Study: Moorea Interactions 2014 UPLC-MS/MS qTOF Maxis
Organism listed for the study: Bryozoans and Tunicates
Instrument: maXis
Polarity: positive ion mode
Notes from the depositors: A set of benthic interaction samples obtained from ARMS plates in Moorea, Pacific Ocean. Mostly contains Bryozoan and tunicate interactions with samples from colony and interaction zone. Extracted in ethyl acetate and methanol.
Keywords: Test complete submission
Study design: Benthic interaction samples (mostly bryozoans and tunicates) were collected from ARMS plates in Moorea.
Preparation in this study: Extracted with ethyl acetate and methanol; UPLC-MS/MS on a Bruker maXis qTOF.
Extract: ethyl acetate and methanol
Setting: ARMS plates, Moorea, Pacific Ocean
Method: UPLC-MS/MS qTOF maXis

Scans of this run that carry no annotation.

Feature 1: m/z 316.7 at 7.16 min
Mz 103.9 Int 517
Mz 116.9 Int 655
Mz 128.9 Int 664
Mz 136.7 Int 569
Mz 138.3 Int 862
Mz 140.8 Int 655
Mz 144.9 Int 758
Mz 151.3 Int 543
Mz 183.8 Int 604
Mz 210.6 Int 1000

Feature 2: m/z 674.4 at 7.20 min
Mz 110.9 Int 192
Mz 155.8 Int 173
Mz 183.8 Int 137
Mz 263.8 Int 275
Mz 501.7 Int 873
Mz 502.7 Int 180
Mz 519.7 Int 1000
Mz 520.7 Int 417
Mz 521.6 Int 133
Mz 521.7 Int 133

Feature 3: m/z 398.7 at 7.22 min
Mz 128.9 Int 202
Mz 136.7 Int 382
Mz 147.3 Int 253
Mz 154.7 Int 206
Mz 159.7 Int 223
Mz 172.9 Int 249
Mz 306.7 Int 206
Mz 330.6 Int 249
Mz 340.6 Int 219
Mz 398.7 Int 1000

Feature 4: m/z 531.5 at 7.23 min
Mz 139.5 Int 307
Mz 148.2 Int 259
Mz 190.8 Int 312
Mz 227.9 Int 937
Mz 290.7 Int 322
Mz 380.5 Int 263
Mz 470.5 Int 585
Mz 472.5 Int 1000
Mz 529.5 Int 805
Mz 531.5 Int 478

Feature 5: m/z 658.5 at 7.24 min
Mz 258.7 Int 335
Mz 263.8 Int 325
Mz 341.7 Int 345
Mz 501.7 Int 770
Mz 502.7 Int 382
Mz 519.7 Int 1000
Mz 520.7 Int 377
Mz 655.4 Int 366
Mz 656.3 Int 319
Mz 658.2 Int 393

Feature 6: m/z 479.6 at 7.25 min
Mz 107.3 Int 335
Mz 142.7 Int 557
Mz 217.2 Int 305
Mz 226.5 Int 305
Mz 307.8 Int 1000
Mz 325.8 Int 383
Mz 340.7 Int 341
Mz 406.7 Int 317
Mz 436.5 Int 461
Mz 479.5 Int 569

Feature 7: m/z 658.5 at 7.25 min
Mz 111.0 Int 215
Mz 126.6 Int 206
Mz 263.8 Int 257
Mz 266.7 Int 248
Mz 391.7 Int 219
Mz 501.7 Int 553
Mz 502.7 Int 219
Mz 519.7 Int 1000
Mz 520.7 Int 286
Mz 656.4 Int 228

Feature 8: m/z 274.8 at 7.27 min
Mz 118.8 Int 533
Mz 130.3 Int 533
Mz 140.7 Int 924
Mz 174.8 Int 576
Mz 180.6 Int 478
Mz 183.8 Int 1000
Mz 188.7 Int 500
Mz 190.7 Int 641
Mz 244.7 Int 511
Mz 251.7 Int 554

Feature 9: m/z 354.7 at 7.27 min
Mz 121.9 Int 364
Mz 135.9 Int 1000
Mz 136.9 Int 443
Mz 153.9 Int 650
Mz 154.9 Int 693
Mz 163.8 Int 571
Mz 181.6 Int 364
Mz 181.8 Int 371
Mz 186.3 Int 421
Mz 302.7 Int 400

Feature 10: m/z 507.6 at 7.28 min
Mz 103.9 Int 979
Mz 153.5 Int 473
Mz 155.9 Int 390
Mz 178.8 Int 404
Mz 183.8 Int 1000
Mz 243.7 Int 370
Mz 295.2 Int 390
Mz 392.1 Int 370
Mz 504.5 Int 418
Mz 507.6 Int 863

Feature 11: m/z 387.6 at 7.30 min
Mz 96.9 Int 541
Mz 99.9 Int 571
Mz 149.8 Int 602
Mz 175.8 Int 561
Mz 193.8 Int 1000
Mz 224.5 Int 582
Mz 264.4 Int 592
Mz 308.7 Int 582
Mz 314.6 Int 602
Mz 387.6 Int 796

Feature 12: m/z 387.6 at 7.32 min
Mz 115.9 Int 514
Mz 136.8 Int 442
Mz 140.8 Int 514
Mz 169.3 Int 604
Mz 194.8 Int 459
Mz 240.7 Int 522
Mz 312.1 Int 504
Mz 328.7 Int 450
Mz 340.6 Int 1000
Mz 387.6 Int 622

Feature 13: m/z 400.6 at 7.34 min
Mz 104.9 Int 222
Mz 136.7 Int 389
Mz 139.7 Int 230
Mz 143.9 Int 218
Mz 152.8 Int 339
Mz 188.8 Int 201
Mz 321.7 Int 230
Mz 391.6 Int 213
Mz 398.7 Int 1000
Mz 400.6 Int 243

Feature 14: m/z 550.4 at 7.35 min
Mz 280.8 Int 171
Mz 284.6 Int 171
Mz 475.4 Int 190
Mz 487.5 Int 162
Mz 492.5 Int 171
Mz 532.4 Int 356
Mz 533.4 Int 347
Mz 547.6 Int 160
Mz 548.4 Int 300
Mz 550.4 Int 1000

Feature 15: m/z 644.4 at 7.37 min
Mz 137.0 Int 516
Mz 200.8 Int 484
Mz 252.2 Int 452
Mz 263.8 Int 460
Mz 356.6 Int 919
Mz 368.5 Int 484
Mz 411.6 Int 468
Mz 461.7 Int 500
Mz 627.2 Int 516
Mz 644.4 Int 1000

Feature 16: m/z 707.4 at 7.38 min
Mz 103.9 Int 495
Mz 128.0 Int 459
Mz 179.8 Int 542
Mz 183.8 Int 651
Mz 252.8 Int 449
Mz 393.6 Int 449
Mz 406.7 Int 550
Mz 642.4 Int 486
Mz 705.2 Int 468
Mz 707.4 Int 1000

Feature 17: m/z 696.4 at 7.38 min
Mz 136.8 Int 518
Mz 183.8 Int 628
Mz 422.5 Int 591
Mz 519.7 Int 500
Mz 541.6 Int 567
Mz 556.6 Int 817
Mz 639.4 Int 616
Mz 640.4 Int 1000
Mz 658.2 Int 835
Mz 696.3 Int 616

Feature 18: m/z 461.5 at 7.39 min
Mz 69.0 Int 418
Mz 70.1 Int 463
Mz 128.9 Int 418
Mz 179.8 Int 440
Mz 220.6 Int 470
Mz 400.6 Int 537
Mz 416.5 Int 515
Mz 434.5 Int 620
Mz 452.5 Int 1000
Mz 461.5 Int 672

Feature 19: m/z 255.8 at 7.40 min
Mz 50.3 Int 439
Mz 94.9 Int 451
Mz 96.9 Int 572
Mz 129.9 Int 648
Mz 171.8 Int 451
Mz 186.8 Int 473
Mz 192.8 Int 561
Mz 194.6 Int 527
Mz 234.6 Int 1000
Mz 255.9 Int 451

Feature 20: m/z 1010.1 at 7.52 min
Mz 326.7 Int 174
Mz 348.7 Int 147
Mz 353.6 Int 177
Mz 394.6 Int 153
Mz 605.0 Int 159
Mz 680.3 Int 1000
Mz 680.9 Int 147
Mz 681.3 Int 682
Mz 682.3 Int 153
Mz 740.2 Int 150

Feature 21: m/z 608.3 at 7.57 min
Mz 124.8 Int 221
Mz 148.8 Int 218
Mz 183.8 Int 653
Mz 336.6 Int 240
Mz 532.4 Int 225
Mz 546.4 Int 273
Mz 558.3 Int 299
Mz 590.3 Int 491
Mz 606.3 Int 661
Mz 608.3 Int 1000

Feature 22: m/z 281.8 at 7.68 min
Mz 94.9 Int 528
Mz 96.9 Int 462
Mz 106.9 Int 472
Mz 108.9 Int 576
Mz 136.9 Int 651
Mz 148.8 Int 500
Mz 183.7 Int 453
Mz 192.6 Int 1000
Mz 200.7 Int 538
Mz 271.7 Int 576

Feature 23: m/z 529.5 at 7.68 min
Mz 212.5 Int 201
Mz 227.8 Int 205
Mz 227.9 Int 1000
Mz 228.9 Int 281
Mz 276.8 Int 209
Mz 318.6 Int 201
Mz 460.5 Int 245
Mz 514.8 Int 198
Mz 527.5 Int 216
Mz 529.5 Int 529

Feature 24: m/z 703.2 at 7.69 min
Mz 183.8 Int 528
Mz 207.7 Int 328
Mz 334.7 Int 241
Mz 400.6 Int 372
Mz 421.1 Int 225
Mz 422.5 Int 322
Mz 658.2 Int 1000
Mz 659.2 Int 650
Mz 676.2 Int 228
Mz 703.2 Int 494

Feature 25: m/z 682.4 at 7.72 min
Mz 143.8 Int 44
Mz 348.6 Int 40
Mz 352.7 Int 1000
Mz 353.7 Int 195
Mz 354.7 Int 42
Mz 497.7 Int 35
Mz 541.6 Int 37
Mz 678.3 Int 38
Mz 680.3 Int 134
Mz 680.4 Int 38

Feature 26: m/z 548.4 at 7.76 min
Mz 183.8 Int 113
Mz 334.7 Int 106
Mz 385.6 Int 84
Mz 502.4 Int 120
Mz 520.4 Int 127
Mz 522.4 Int 89
Mz 532.4 Int 260
Mz 546.5 Int 86
Mz 548.4 Int 1000
Mz 548.5 Int 113

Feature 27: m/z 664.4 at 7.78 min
Mz 183.8 Int 598
Mz 334.7 Int 1000
Mz 335.7 Int 419
Mz 348.6 Int 218
Mz 502.7 Int 245
Mz 503.7 Int 316
Mz 520.7 Int 231
Mz 521.7 Int 262
Mz 620.4 Int 168
Mz 622.4 Int 179

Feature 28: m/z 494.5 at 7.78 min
Mz 182.8 Int 401
Mz 184.8 Int 685
Mz 220.6 Int 426
Mz 268.5 Int 352
Mz 374.6 Int 346
Mz 434.6 Int 438
Mz 435.6 Int 463
Mz 458.6 Int 358
Mz 492.5 Int 661
Mz 494.5 Int 1000

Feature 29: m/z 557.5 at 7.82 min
Mz 103.9 Int 103
Mz 255.8 Int 1000
Mz 256.9 Int 190
Mz 257.8 Int 69
Mz 392.1 Int 51
Mz 427.8 Int 51
Mz 459.1 Int 56
Mz 500.5 Int 187
Mz 514.4 Int 55
Mz 557.5 Int 769

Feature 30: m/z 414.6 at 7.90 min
Mz 122.9 Int 466
Mz 124.9 Int 432
Mz 126.8 Int 559
Mz 137.8 Int 432
Mz 152.8 Int 788
Mz 153.8 Int 559
Mz 161.7 Int 517
Mz 224.8 Int 458
Mz 275.2 Int 491
Mz 412.7 Int 1000

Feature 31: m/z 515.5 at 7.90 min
Mz 134.7 Int 214
Mz 179.7 Int 226
Mz 237.7 Int 266
Mz 247.7 Int 584
Mz 247.8 Int 270
Mz 336.7 Int 210
Mz 403.6 Int 395
Mz 448.5 Int 306
Mz 455.6 Int 335
Mz 515.5 Int 1000

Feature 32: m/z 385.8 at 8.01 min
Mz 120.9 Int 319
Mz 132.8 Int 344
Mz 153.8 Int 281
Mz 183.8 Int 619
Mz 187.9 Int 331
Mz 226.7 Int 325
Mz 242.7 Int 325
Mz 245.7 Int 300
Mz 295.9 Int 1000
Mz 383.6 Int 275

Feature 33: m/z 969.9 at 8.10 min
Mz 285.1 Int 155
Mz 330.4 Int 139
Mz 330.7 Int 182
Mz 334.6 Int 270
Mz 334.7 Int 995
Mz 335.7 Int 182
Mz 338.7 Int 171
Mz 432.0 Int 152
Mz 658.2 Int 1000
Mz 659.2 Int 201

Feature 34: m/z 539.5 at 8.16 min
Mz 142.7 Int 426
Mz 153.9 Int 284
Mz 161.8 Int 284
Mz 407.6 Int 318
Mz 418.1 Int 312
Mz 479.5 Int 284
Mz 536.5 Int 489
Mz 537.5 Int 301
Mz 537.6 Int 557
Mz 539.5 Int 1000

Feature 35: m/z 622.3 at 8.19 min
Mz 530.4 Int 185
Mz 549.3 Int 141
Mz 558.3 Int 130
Mz 562.4 Int 125
Mz 590.3 Int 628
Mz 591.3 Int 291
Mz 620.4 Int 222
Mz 620.4 Int 198
Mz 622.3 Int 1000
Mz 622.4 Int 243

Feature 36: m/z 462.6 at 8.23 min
Mz 110.8 Int 265
Mz 164.8 Int 265
Mz 176.7 Int 271
Mz 211.8 Int 322
Mz 249.7 Int 490
Mz 312.7 Int 357
Mz 326.7 Int 424
Mz 346.7 Int 275
Mz 350.6 Int 816
Mz 462.5 Int 1000

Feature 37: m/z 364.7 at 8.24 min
Mz 84.4 Int 308
Mz 118.7 Int 315
Mz 122.9 Int 406
Mz 156.7 Int 343
Mz 156.8 Int 1000
Mz 170.8 Int 315
Mz 184.8 Int 301
Mz 320.7 Int 469
Mz 344.6 Int 455
Mz 356.6 Int 322

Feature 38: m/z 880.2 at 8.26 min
Mz 183.7 Int 437
Mz 310.2 Int 199
Mz 385.7 Int 339
Mz 429.6 Int 192
Mz 436.5 Int 248
Mz 466.4 Int 213
Mz 877.0 Int 196
Mz 877.2 Int 220
Mz 880.0 Int 297
Mz 880.1 Int 1000

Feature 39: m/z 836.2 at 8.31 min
Mz 183.8 Int 1000
Mz 268.7 Int 152
Mz 354.6 Int 112
Mz 380.7 Int 121
Mz 395.6 Int 112
Mz 457.5 Int 121
Mz 480.6 Int 121
Mz 521.6 Int 115
Mz 834.1 Int 167
Mz 836.2 Int 456

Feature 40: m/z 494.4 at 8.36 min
Mz 122.8 Int 383
Mz 142.7 Int 1000
Mz 152.9 Int 348
Mz 181.8 Int 447
Mz 243.6 Int 440
Mz 332.6 Int 362
Mz 338.7 Int 518
Mz 348.7 Int 411
Mz 380.7 Int 369
Mz 463.1 Int 376

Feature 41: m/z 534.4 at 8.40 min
Mz 142.7 Int 370
Mz 194.7 Int 126
Mz 422.5 Int 173
Mz 476.5 Int 145
Mz 530.5 Int 156
Mz 532.4 Int 145
Mz 532.5 Int 160
Mz 534.4 Int 1000
Mz 534.5 Int 224
Mz 534.5 Int 192

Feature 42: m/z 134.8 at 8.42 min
Mz 92.3 Int 422
Mz 118.6 Int 78
Mz 119.9 Int 1000
Mz 120.9 Int 297

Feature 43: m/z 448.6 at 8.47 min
Mz 122.9 Int 355
Mz 140.1 Int 392
Mz 154.8 Int 1000
Mz 206.8 Int 341
Mz 230.7 Int 348
Mz 336.7 Int 370
Mz 390.7 Int 370
Mz 446.6 Int 486
Mz 448.5 Int 681
Mz 448.7 Int 406

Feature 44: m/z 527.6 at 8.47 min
Mz 142.7 Int 222
Mz 224.7 Int 297
Mz 243.8 Int 387
Mz 271.8 Int 312
Mz 282.8 Int 312
Mz 310.8 Int 436
Mz 425.7 Int 211
Mz 465.7 Int 334
Mz 466.6 Int 256
Mz 527.6 Int 1000

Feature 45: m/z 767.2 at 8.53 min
Mz 183.8 Int 1000
Mz 217.7 Int 124
Mz 253.9 Int 133
Mz 404.6 Int 126
Mz 624.5 Int 131
Mz 626.4 Int 180
Mz 763.3 Int 159
Mz 764.3 Int 156
Mz 764.3 Int 147
Mz 767.2 Int 147

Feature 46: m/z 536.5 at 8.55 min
Mz 212.7 Int 599
Mz 255.9 Int 315
Mz 422.5 Int 500
Mz 441.1 Int 275
Mz 468.3 Int 302
Mz 472.7 Int 324
Mz 474.5 Int 329
Mz 476.5 Int 261
Mz 534.5 Int 406
Mz 536.5 Int 1000

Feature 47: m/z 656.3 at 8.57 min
Mz 232.5 Int 216
Mz 254.1 Int 107
Mz 322.7 Int 107
Mz 323.7 Int 132
Mz 338.6 Int 379
Mz 340.7 Int 1000
Mz 341.7 Int 275
Mz 519.7 Int 114
Mz 653.4 Int 173
Mz 656.3 Int 418

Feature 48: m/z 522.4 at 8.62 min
Mz 52.1 Int 338
Mz 124.9 Int 371
Mz 128.8 Int 358
Mz 142.7 Int 662
Mz 154.8 Int 444
Mz 332.6 Int 358
Mz 450.5 Int 1000
Mz 451.5 Int 490
Mz 522.5 Int 404
Mz 522.7 Int 411

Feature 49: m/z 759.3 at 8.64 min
Mz 183.8 Int 1000
Mz 276.7 Int 408
Mz 292.8 Int 221
Mz 350.6 Int 219
Mz 351.7 Int 231
Mz 366.7 Int 182
Mz 382.6 Int 172
Mz 431.5 Int 134
Mz 618.5 Int 161
Mz 727.3 Int 172

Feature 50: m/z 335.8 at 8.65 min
Mz 58.3 Int 543
Mz 94.9 Int 427
Mz 120.9 Int 515
Mz 136.9 Int 466
Mz 162.9 Int 1000
Mz 195.9 Int 417
Mz 202.7 Int 515
Mz 223.8 Int 466
Mz 263.8 Int 417
Mz 302.6 Int 427

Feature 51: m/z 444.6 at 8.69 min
Mz 140.8 Int 161
Mz 141.8 Int 175
Mz 154.8 Int 203
Mz 156.8 Int 161
Mz 171.7 Int 161
Mz 211.8 Int 165
Mz 220.7 Int 175
Mz 382.7 Int 165
Mz 440.7 Int 213
Mz 444.6 Int 1000

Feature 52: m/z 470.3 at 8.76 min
Mz 115.9 Int 613
Mz 152.8 Int 356
Mz 171.8 Int 1000
Mz 183.9 Int 230
Mz 211.9 Int 519
Mz 226.7 Int 196
Mz 229.9 Int 193
Mz 428.6 Int 209
Mz 429.6 Int 270
Mz 470.6 Int 181

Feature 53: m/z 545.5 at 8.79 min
Mz 164.8 Int 210
Mz 196.8 Int 151
Mz 292.7 Int 170
Mz 376.6 Int 189
Mz 433.5 Int 166
Mz 476.6 Int 361
Mz 488.5 Int 214
Mz 541.6 Int 153
Mz 543.5 Int 335
Mz 545.5 Int 1000

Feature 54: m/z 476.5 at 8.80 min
Mz 152.8 Int 536
Mz 153.8 Int 74
Mz 170.8 Int 210
Mz 234.7 Int 63
Mz 292.7 Int 52
Mz 364.6 Int 448
Mz 365.6 Int 110
Mz 417.6 Int 62
Mz 476.5 Int 1000
Mz 476.6 Int 46

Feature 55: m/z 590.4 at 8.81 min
Mz 46.7 Int 125
Mz 126.9 Int 127
Mz 142.7 Int 337
Mz 164.7 Int 252
Mz 450.5 Int 159
Mz 478.5 Int 222
Mz 479.5 Int 147
Mz 510.5 Int 129
Mz 588.5 Int 135
Mz 590.4 Int 1000

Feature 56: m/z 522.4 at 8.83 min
Mz 101.1 Int 112
Mz 118.9 Int 110
Mz 142.7 Int 1000
Mz 190.9 Int 110
Mz 201.8 Int 129
Mz 239.7 Int 149
Mz 246.8 Int 112
Mz 278.7 Int 114
Mz 388.6 Int 147
Mz 450.5 Int 226

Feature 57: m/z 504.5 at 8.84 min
Mz 222.7 Int 357
Mz 261.8 Int 244
Mz 280.6 Int 267
Mz 390.6 Int 380
Mz 392.6 Int 285
Mz 414.7 Int 371
Mz 484.6 Int 253
Mz 500.6 Int 276
Mz 502.5 Int 253
Mz 504.5 Int 1000

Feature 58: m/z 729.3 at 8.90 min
Mz 183.8 Int 334
Mz 232.5 Int 528
Mz 365.6 Int 163
Mz 366.7 Int 153
Mz 476.5 Int 329
Mz 600.5 Int 161
Mz 669.3 Int 153
Mz 670.4 Int 166
Mz 726.3 Int 273
Mz 729.3 Int 1000

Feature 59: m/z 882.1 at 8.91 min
Mz 183.8 Int 968
Mz 374.5 Int 495
Mz 380.7 Int 547
Mz 425.5 Int 484
Mz 430.6 Int 495
Mz 464.6 Int 505
Mz 472.6 Int 505
Mz 476.5 Int 895
Mz 878.2 Int 537
Mz 882.1 Int 1000

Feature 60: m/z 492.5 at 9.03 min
Mz 108.9 Int 622
Mz 113.8 Int 622
Mz 132.8 Int 578
Mz 165.8 Int 589
Mz 166.8 Int 1000
Mz 235.7 Int 556
Mz 489.5 Int 889
Mz 489.7 Int 578
Mz 490.4 Int 567
Mz 490.5 Int 611
